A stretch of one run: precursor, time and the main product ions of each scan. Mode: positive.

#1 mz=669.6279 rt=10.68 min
strong (>30%): 370.3544 371.3585 372.3615 669.6257
medium (5-30%): 369.3506

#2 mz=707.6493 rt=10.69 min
strong (>30%): 707.6418
medium (5-30%): 59.0627 671.5706
weak (<5%): 191.1821 218.1952 410.3810 630.5429 690.5802 690.6321

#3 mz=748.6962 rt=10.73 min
strong (>30%): 748.6951
medium (5-30%): 100.1134
weak (<5%): 83.0867 319.1953 320.1969 369.3518 370.3548 379.2126 731.7697

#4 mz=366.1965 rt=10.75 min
strong (>30%): 88.1136 279.0934
medium (5-30%): 201.0444 366.2012
weak (<5%): 282.1707 296.9214

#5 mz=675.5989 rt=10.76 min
strong (>30%): 675.6089
medium (5-30%): 369.3488 387.3270 640.6309
weak (<5%): 97.0986 135.1139 149.1360 177.1669 184.0710 203.1844 243.2103 259.2456 263.1906 287.2757 313.2862 324.1852 327.3056 360.3553 373.3210 399.3401 413.3496 453.3879 546.3043 549.4611 563.4713 615.1767 657.6789 658.4490

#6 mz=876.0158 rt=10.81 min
strong (>30%): 575.5020 576.5067 577.5172 578.5228 601.5182 602.5216
medium (5-30%): 603.5319 604.5352 858.7416 858.7675
weak (<5%): 263.2350 265.2495 574.6035 587.5372 602.6263 840.8853 858.8657

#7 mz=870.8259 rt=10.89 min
strong (>30%): 870.8263
medium (5-30%): 580.5381 581.5405 582.5445 583.5459
weak (<5%): 573.4899 579.5408 597.4890 783.5758 853.7240

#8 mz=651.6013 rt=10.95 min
strong (>30%): 369.3538 651.6061
medium (5-30%): 363.3248
weak (<5%): 81.0719 175.1463 229.1961 243.2107 247.2430 257.2269 259.2387 273.2581 287.2719 349.3143 375.3277 389.3397 563.4051 649.5366

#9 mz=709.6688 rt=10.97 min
strong (>30%): 709.6620
medium (5-30%): 59.0637 88.1140 409.3812 410.3833 649.5789
weak (<5%): 133.0867 191.1783 203.1823 204.1786 218.1989 229.1897 286.2677 369.3504 370.3526 410.4025 411.4057 412.3926 412.4151 472.3768 594.5508 622.3607 622.5350 656.5201 674.5368 674.6989 691.4827 692.7321

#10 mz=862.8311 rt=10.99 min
strong (>30%): 563.5392 565.5545 589.5544
medium (5-30%): 561.5253 575.5049 577.5215 591.5699 603.5325 845.7964
weak (<5%): 617.5815

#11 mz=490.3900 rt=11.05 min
strong (>30%): 100.1131 490.3894
medium (5-30%): 370.3569
weak (<5%): 83.0878 369.3577 391.2860 488.8266

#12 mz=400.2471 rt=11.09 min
strong (>30%): 88.1137 400.2503
medium (5-30%): 88.0774 383.2788
weak (<5%): 89.1186 102.1290 271.1599

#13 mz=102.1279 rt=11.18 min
strong (>30%): 60.0485 60.0850 102.1299
medium (5-30%): 58.0689 72.0834 74.0992
weak (<5%): 57.0745

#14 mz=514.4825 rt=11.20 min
strong (>30%): 88.1143 413.2671 514.4848
medium (5-30%): 116.1448

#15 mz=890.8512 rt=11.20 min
strong (>30%): 591.5684 593.5872 617.5862 890.8465
medium (5-30%): 575.5040 589.5583 603.5370 645.6188 873.8314
weak (<5%): 561.5260 577.5225 591.5126 605.5480 619.6078 873.7885 873.8892

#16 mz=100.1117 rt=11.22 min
strong (>30%): 55.0577 83.0875 100.1140
weak (<5%): 53.0418

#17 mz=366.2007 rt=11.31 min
strong (>30%): 88.1133 279.0924 366.2010
medium (5-30%): 201.0445
weak (<5%): 223.1044 265.1358 331.2507

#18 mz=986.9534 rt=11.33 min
strong (>30%): 601.5165 687.6259 689.6412
medium (5-30%): 969.8801
weak (<5%): 263.2359 951.8694

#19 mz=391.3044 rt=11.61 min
strong (>30%): 149.0234
medium (5-30%): 167.0342 279.1595
weak (<5%): 71.0876

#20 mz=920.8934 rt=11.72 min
strong (>30%): 621.6158 647.6321 920.8953
medium (5-30%): 563.5353 577.5200 649.6489 675.6583 903.8708
weak (<5%): 369.3502 619.5992

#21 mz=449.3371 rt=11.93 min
strong (>30%): 59.0632 449.3392
medium (5-30%): 350.3409
weak (<5%): 88.1136 102.1288

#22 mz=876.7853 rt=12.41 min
strong (>30%): 577.5175 876.7964
medium (5-30%): 603.5331
weak (<5%): 575.5009 576.5055 578.5204 579.5280 602.5214 859.7684

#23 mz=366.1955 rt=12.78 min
strong (>30%): 88.1135 279.0930 366.1997
medium (5-30%): 201.0459
weak (<5%): 223.1081

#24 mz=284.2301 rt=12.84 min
strong (>30%): 88.1134 284.2325
medium (5-30%): 197.1294 199.1801 201.1583 242.1521 267.1383
weak (<5%): 84.0831 102.1289 114.9618 127.0867 183.1152 197.1452 224.0297 225.1232 239.1488

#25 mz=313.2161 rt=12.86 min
strong (>30%): 91.0553 149.0233
medium (5-30%): 88.1139 102.1292 105.0300 187.0309 205.0862 269.0357
weak (<5%): 239.0683 296.2032

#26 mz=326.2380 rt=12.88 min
strong (>30%): 88.1135
medium (5-30%): 89.1160 102.1274 239.1501 265.9562 265.9898 309.2256
weak (<5%): 84.0829 100.1148 107.9658 127.0879 171.1081 181.0156 224.1081 238.1578 243.1374 267.1338 267.1570 268.1319 284.1598 284.1983

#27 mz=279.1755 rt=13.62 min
strong (>30%): 98.9765 149.0232 158.9967 159.0328
medium (5-30%): 88.1136 201.0464 205.0866 219.0543 219.0908
weak (<5%): 121.0279 158.0132 173.0516

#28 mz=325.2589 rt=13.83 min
strong (>30%): 88.1133 325.2606
medium (5-30%): 196.1445 223.1079 238.1558 242.1873 264.9857
weak (<5%): 84.0813 127.0867 208.1682 224.1111

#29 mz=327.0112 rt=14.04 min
strong (>30%): 88.1135 98.9848 174.9917 215.0254 251.0004 327.0078
medium (5-30%): 77.0403 89.1159 152.0620 153.0712 168.0565 224.9798 226.1491 228.0938 229.1011 233.0349 240.1682 244.9526 251.0457 266.9869 310.1753
weak (<5%): 80.9492 80.9746 151.0525 155.0803 223.0002 248.9854 268.1292

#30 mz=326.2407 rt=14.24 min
strong (>30%): 88.1135
medium (5-30%): 89.1162 239.1477 265.9559 265.9914 309.2281
weak (<5%): 102.1283 107.9668 127.0869 171.1131 224.1116 267.1336 284.2008

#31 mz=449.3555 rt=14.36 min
strong (>30%): 59.0632
medium (5-30%): 350.3400

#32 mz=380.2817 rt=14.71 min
strong (>30%): 102.1285 279.0926
medium (5-30%): 88.1134 259.9395 297.1610 363.3077
weak (<5%): 84.0831 201.0454 251.0435 293.1946 297.1894

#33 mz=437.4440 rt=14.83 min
strong (>30%): 88.1132 392.2865 437.4451
medium (5-30%): 102.1289 149.0243 150.0270 256.9651 336.1965 350.2073 350.3423 354.2106 377.2000 377.2459 420.3204
weak (<5%): 167.0331 280.1595 350.2288

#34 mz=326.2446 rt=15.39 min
strong (>30%): 88.1134 326.2463
medium (5-30%): 89.1169 239.1470 309.2293
weak (<5%): 102.1290 107.9675 225.1239 225.1612 265.9559 265.9892 266.1461 309.2654

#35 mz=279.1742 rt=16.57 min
strong (>30%): 98.9762 149.0229 158.9964 159.0326
medium (5-30%): 88.1133 201.0462 205.0863 219.0539 219.0896
weak (<5%): 158.0127

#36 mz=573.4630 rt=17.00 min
strong (>30%): 573.4630
medium (5-30%): 59.0629
weak (<5%): 88.1120 182.1629 183.1559 183.1897 253.9878 356.2918 412.3530 414.2711 415.2751 437.2114 453.1832 453.2306 513.1794 513.2527 556.4036

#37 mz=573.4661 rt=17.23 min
strong (>30%): 573.4651
medium (5-30%): 59.0634
weak (<5%): 88.1139 182.1865 183.1509 183.1864 413.2678 414.2730 415.2718 453.1757 513.1662 513.2253 513.2653 538.3261 556.4290

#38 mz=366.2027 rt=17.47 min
strong (>30%): 88.1131 279.0936 366.2003
medium (5-30%): 201.0467
weak (<5%): 223.1101 331.2514

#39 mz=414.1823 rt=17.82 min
strong (>30%): 88.1133 414.1828
medium (5-30%): 102.1285 301.1412 302.1439 378.9183
weak (<5%): 88.0768 100.1121 397.3222

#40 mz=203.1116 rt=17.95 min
strong (>30%): 82.9989 101.0079 143.0554 203.1094
medium (5-30%): 59.0621 98.0972 101.9542 102.0927 128.9551 142.9365 143.0213 161.0877 162.0309 168.1149
weak (<5%): 88.0779 88.1146 161.0652 161.1056 161.9702 173.1034

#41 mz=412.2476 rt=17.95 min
strong (>30%): 100.1132 412.2469
medium (5-30%): 83.0885 88.1140 325.2870
weak (<5%): 102.1289 311.1883 325.1906

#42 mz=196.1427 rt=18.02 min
strong (>30%): 112.0514 154.0983 196.1438
medium (5-30%): 59.0616 73.0282 113.9511 137.1049 154.0559 154.9780 179.1019
weak (<5%): 84.0834 85.0800 105.0343 113.9837 136.0507 137.0684 141.9591 151.9299 155.0159 179.0839 179.1267

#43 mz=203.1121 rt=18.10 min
strong (>30%): 82.9990 101.0094 143.0545 203.1156
medium (5-30%): 101.9532 143.0193 161.0934 161.9670 186.1306
weak (<5%): 102.0922 125.0225

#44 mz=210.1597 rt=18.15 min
strong (>30%): 126.0653 168.1118 210.1579
medium (5-30%): 59.0513 109.0416 127.0878 151.0886 168.0815 193.1014 193.1397
weak (<5%): 59.0628 83.0893 84.0793 85.0423 87.0431 87.0496 108.0588 108.0745 117.0914 125.1105 127.9510 140.1176 151.0375 151.1254 168.1510 175.0966 175.1347 192.0977

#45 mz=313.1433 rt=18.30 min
strong (>30%): 91.0559 149.0238 205.0862 313.1441
medium (5-30%): 65.0411 100.1140 239.0693 296.1855
weak (<5%): 172.1073 212.1410 254.1445

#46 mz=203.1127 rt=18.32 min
strong (>30%): 82.9992 101.0092 143.0552 203.1132
medium (5-30%): 125.0253 143.0173 161.9716
weak (<5%): 84.0063 84.9972 102.0909 111.0027 143.0308 159.0766 173.1057 185.0477 186.0995

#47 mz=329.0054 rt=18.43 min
strong (>30%): 98.9853 174.9922 252.9970 329.0036
medium (5-30%): 88.1130 165.0406 176.9898 242.1450 247.0038 251.0002 253.0530 270.1435 312.1580
weak (<5%): 59.0639 80.9763 100.1112 102.1290 181.0504 183.0766 214.1549 225.0899 228.0942 256.9666 269.0824 284.1920 312.1879 312.2130 312.3278

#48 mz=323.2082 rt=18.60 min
strong (>30%): 262.9797 323.2106
medium (5-30%): 84.0801 98.9762 104.9933 127.0888 130.9341 157.0506 158.9608 158.9947 159.0341 159.0702 180.0757 194.0910 197.1032 202.9701 203.0263 219.0900 222.1663 224.1346 239.0918 239.1510 240.1429 240.1694 256.9589 263.1129 264.1378 281.2023

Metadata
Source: Homo sapiens
This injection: treatment: peak exercise; method: reversed-phase LC-MS, positive mode, QTOF; material: plasma; clinical group: scleroderma, low risk of PAH
Data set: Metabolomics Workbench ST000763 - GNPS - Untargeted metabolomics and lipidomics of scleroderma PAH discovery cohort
